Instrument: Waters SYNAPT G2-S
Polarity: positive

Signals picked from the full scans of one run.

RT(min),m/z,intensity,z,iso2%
24.53,171.148,2.3e2,-,-
24.53,131.930,5.1e2,-,-
24.53,247.892,2.5e2,-,-
24.56,195.909,4.5e2,-,-
24.56,117.934,4.6e2,-,-
24.56,97.967,4.4e2,-,-
24.56,145.928,2.5e2,-,-
24.56,130.965,4.6e2,-,-
24.56,279.090,3.8e2,1,-
24.61,195.911,3.3e2,-,-
24.61,293.852,3.0e2,-,-
24.62,236.934,2.3e2,-,-
24.63,114.971,2.2e2,-,-
24.63,195.909,3.7e2,-,-
24.64,97.968,4.7e2,-,-
24.64,72.937,3.5e2,-,-
24.64,293.848,2.5e2,-,-
24.65,102.012,3.1e2,-,-
24.66,279.088,2.9e2,-,-
24.66,262.854,2.7e2,-,-
24.66,133.929,2.6e2,-,-
24.66,142.965,2.6e2,-,-
24.67,131.949,2.9e2,-,-
24.67,279.092,2.5e2,-,-
24.69,133.925,3.8e2,-,-
24.70,133.928,2.6e2,-,-
24.70,293.850,2.7e2,-,-
24.70,237.864,2.4e2,-,-
24.71,279.089,2.9e2,-,-
24.72,195.910,2.9e2,-,-
24.73,133.925,2.8e2,-,-
24.73,171.147,2.6e2,-,-
24.73,136.061,2.3e2,-,-
24.74,125.985,3.1e2,-,-
24.74,194.116,2.2e2,-,-
24.76,214.915,2.3e2,-,-
24.77,170.095,2.2e2,-,-
24.78,141.980,2.5e2,-,-
24.78,115.956,2.8e2,-,-
24.79,114.971,2.2e2,-,-
24.79,72.937,4.2e2,-,-
24.83,94.964,2.7e2,-,-
24.83,139.986,3.7e2,-,-
24.83,72.937,2.5e2,-,-
24.85,100.956,2.3e2,-,-
24.87,125.985,3.1e2,-,-
24.87,171.146,2.3e2,-,-
24.88,102.013,3.2e2,-,-
24.88,133.928,3.7e2,-,-
24.88,116.976,2.5e2,-,-
24.90,293.855,2.1e2,-,-
24.92,103.956,2.4e2,-,-
24.92,127.978,2.3e2,-,-
24.93,102.012,2.7e2,-,-
24.93,139.986,2.3e2,-,-
